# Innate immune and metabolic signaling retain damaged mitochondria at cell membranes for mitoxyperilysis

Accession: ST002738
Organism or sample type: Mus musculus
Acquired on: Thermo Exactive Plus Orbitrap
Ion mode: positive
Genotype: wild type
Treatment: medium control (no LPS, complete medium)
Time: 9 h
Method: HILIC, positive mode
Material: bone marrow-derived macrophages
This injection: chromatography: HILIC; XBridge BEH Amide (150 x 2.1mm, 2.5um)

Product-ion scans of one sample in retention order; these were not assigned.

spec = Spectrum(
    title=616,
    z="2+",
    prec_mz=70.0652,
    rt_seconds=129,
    peak_list={70.0652: 1.00, 68.0496: 0.07, 55.0420: 0.05, 53.0390: 0.01}
)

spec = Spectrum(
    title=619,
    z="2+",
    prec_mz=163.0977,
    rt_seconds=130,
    peak_list={163.0979: 0.31, 140.0819: 0.04, 136.0871: 0.04, 123.0791: 0.04, 122.0713: 0.54, 89.0597: 0.08, 82.0526: 0.04, 81.0448: 0.69, 57.0702: 0.08, 54.0342: 1.00}
)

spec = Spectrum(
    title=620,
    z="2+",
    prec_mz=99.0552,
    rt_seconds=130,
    peak_list={99.0553: 1.00, 82.0651: 0.04, 82.0481: 0.13, 81.0699: 0.03, 72.0444: 0.20, 71.0604: 0.04, 58.0529: 0.05, 58.0290: 0.40, 57.0450: 0.24, 56.0498: 0.07}
)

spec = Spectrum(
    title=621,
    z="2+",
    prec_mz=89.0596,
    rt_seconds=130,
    peak_list={109.5165: 0.04, 103.9459: 0.03, 91.6219: 0.05, 89.0597: 1.00, 81.6261: 0.03, 72.0807: 0.07, 72.0444: 0.20, 71.0685: 0.14, 58.0979: 0.03, 58.0289: 0.03}
)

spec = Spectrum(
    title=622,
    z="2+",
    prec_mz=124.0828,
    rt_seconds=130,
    peak_list={83.0603: 1.00, 83.0560: 0.38, 83.0240: 0.28, 82.0525: 0.21}
)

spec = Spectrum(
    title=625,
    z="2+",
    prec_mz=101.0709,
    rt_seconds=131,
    peak_list={101.0710: 0.16, 84.0683: 0.03, 60.0447: 0.15, 59.0607: 1.00, 58.0654: 0.04, 58.0291: 0.04, 57.0702: 0.30, 56.0498: 0.07, 55.0546: 0.11, 53.0026: 0.02}
)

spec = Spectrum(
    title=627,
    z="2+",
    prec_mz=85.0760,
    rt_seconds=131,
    peak_list={85.0760: 0.01, 85.0396: 1.00}
)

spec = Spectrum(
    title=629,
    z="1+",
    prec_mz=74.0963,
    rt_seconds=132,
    peak_list={74.0964: 1.00}
)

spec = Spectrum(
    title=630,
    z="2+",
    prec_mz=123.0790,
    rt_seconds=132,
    peak_list={123.0792: 0.06, 82.0526: 1.00}
)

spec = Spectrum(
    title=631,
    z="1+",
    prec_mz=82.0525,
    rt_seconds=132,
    peak_list={82.0526: 1.00, 74.9545: 0.06, 67.0291: 0.08, 55.0375: 0.67, 54.0342: 0.18}
)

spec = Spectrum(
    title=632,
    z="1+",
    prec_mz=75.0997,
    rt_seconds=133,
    peak_list={75.0998: 1.00}
)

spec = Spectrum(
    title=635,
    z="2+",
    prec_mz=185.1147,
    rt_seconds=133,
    peak_list={185.1149: 0.94, 168.1383: 0.18, 142.1227: 0.19, 141.1387: 0.53, 114.0914: 0.57, 98.0965: 0.26, 74.0964: 0.25, 72.0808: 1.00, 70.0652: 0.13, 58.0654: 0.10}
)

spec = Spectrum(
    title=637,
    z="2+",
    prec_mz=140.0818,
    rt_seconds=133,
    peak_list={140.0819: 0.33, 122.0713: 0.16, 99.0998: 0.02, 99.0553: 0.41, 98.0965: 0.02, 98.0713: 0.33, 81.0209: 0.06, 72.0808: 0.03, 58.0290: 1.00, 57.0450: 0.06}
)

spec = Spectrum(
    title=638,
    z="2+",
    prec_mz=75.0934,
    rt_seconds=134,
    peak_list={75.0998: 1.00, 75.0553: 0.01}
)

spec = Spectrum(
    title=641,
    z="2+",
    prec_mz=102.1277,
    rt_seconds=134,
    peak_list={102.1278: 1.00, 74.0965: 0.09, 72.0809: 0.01, 58.0654: 0.03, 57.0702: 0.16}
)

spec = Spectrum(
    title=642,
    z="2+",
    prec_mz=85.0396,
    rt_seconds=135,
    peak_list={85.0396: 1.00, 68.0496: 0.01}
)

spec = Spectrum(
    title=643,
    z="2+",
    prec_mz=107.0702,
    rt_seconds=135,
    peak_list={91.0542: 0.04, 89.0597: 0.22, 80.0494: 0.02, 79.0542: 0.05, 66.0340: 1.00, 63.0442: 0.01, 56.0498: 0.01, 53.0025: 0.01}
)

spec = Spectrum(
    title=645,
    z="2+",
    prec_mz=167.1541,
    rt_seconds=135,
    peak_list={167.1543: 1.00, 150.1278: 0.01, 139.1230: 0.02, 125.1074: 0.03, 125.0822: 0.47, 124.1121: 0.06, 122.0964: 0.17, 112.1121: 0.03, 96.0807: 0.02, 70.0652: 0.03}
)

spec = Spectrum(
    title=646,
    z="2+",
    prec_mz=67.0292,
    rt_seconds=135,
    peak_list={67.0544: 0.01, 67.0292: 1.00}
)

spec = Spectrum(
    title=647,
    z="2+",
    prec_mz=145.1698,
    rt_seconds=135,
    peak_list={145.1700: 0.18, 121.9662: 0.52, 103.9555: 0.02, 100.1121: 1.00, 89.0597: 0.03, 80.9394: 0.01, 72.0808: 0.05, 62.9293: 0.08, 58.0654: 0.56, 57.0702: 0.03}
)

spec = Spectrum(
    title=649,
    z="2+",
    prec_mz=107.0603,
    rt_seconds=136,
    peak_list={107.0604: 0.17, 91.0543: 0.04, 89.0597: 0.18, 80.0495: 0.02, 79.0543: 0.05, 66.0340: 1.00, 56.0498: 0.03, 53.0026: 0.01}
)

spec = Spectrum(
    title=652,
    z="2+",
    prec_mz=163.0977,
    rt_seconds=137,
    peak_list={163.0979: 0.27, 140.0818: 0.03, 136.0870: 0.03, 122.0713: 0.53, 89.0597: 0.07, 82.0526: 0.05, 81.0448: 0.73, 57.0702: 0.09, 55.0545: 0.04, 54.0342: 1.00}
)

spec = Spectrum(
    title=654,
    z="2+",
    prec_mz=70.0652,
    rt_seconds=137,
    peak_list={70.0652: 1.00, 68.0496: 0.05, 55.0420: 0.05, 53.0390: 0.01}
)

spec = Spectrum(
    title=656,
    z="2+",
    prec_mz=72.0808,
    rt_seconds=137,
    peak_list={72.0808: 1.00, 57.0576: 0.02, 55.0546: 0.06, 55.0420: 0.03, 54.0342: 0.01}
)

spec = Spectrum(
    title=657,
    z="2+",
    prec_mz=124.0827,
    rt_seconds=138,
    peak_list={106.6113: 0.12, 83.0603: 1.00, 83.0560: 0.23, 83.0240: 0.43}
)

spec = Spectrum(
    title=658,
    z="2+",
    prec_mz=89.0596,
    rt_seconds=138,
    peak_list={100.5059: 0.03, 89.0597: 1.00, 72.0808: 0.05, 72.0445: 0.14, 71.0685: 0.04, 68.0669: 0.04, 67.1292: 0.02, 59.7035: 0.02, 59.2502: 0.02, 58.0290: 0.02}
)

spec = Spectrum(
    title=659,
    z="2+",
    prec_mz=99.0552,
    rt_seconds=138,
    peak_list={99.0553: 1.00, 82.0651: 0.05, 82.0481: 0.14, 72.0445: 0.22, 58.0654: 0.05, 58.0529: 0.04, 58.0290: 0.43, 57.0450: 0.21, 56.0498: 0.08, 55.0375: 0.04}
)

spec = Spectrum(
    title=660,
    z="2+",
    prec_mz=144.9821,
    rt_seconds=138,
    peak_list={144.9823: 0.01, 121.9662: 0.50, 103.9555: 0.02, 101.1155: 0.01, 100.1121: 1.00, 89.0597: 0.04, 72.0808: 0.05, 62.9293: 0.07, 58.0654: 0.56, 57.0702: 0.03}
)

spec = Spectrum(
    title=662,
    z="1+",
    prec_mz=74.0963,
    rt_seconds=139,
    peak_list={74.0965: 1.00}
)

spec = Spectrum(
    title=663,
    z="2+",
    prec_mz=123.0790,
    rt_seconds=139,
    peak_list={123.0791: 0.05, 82.0526: 1.00}
)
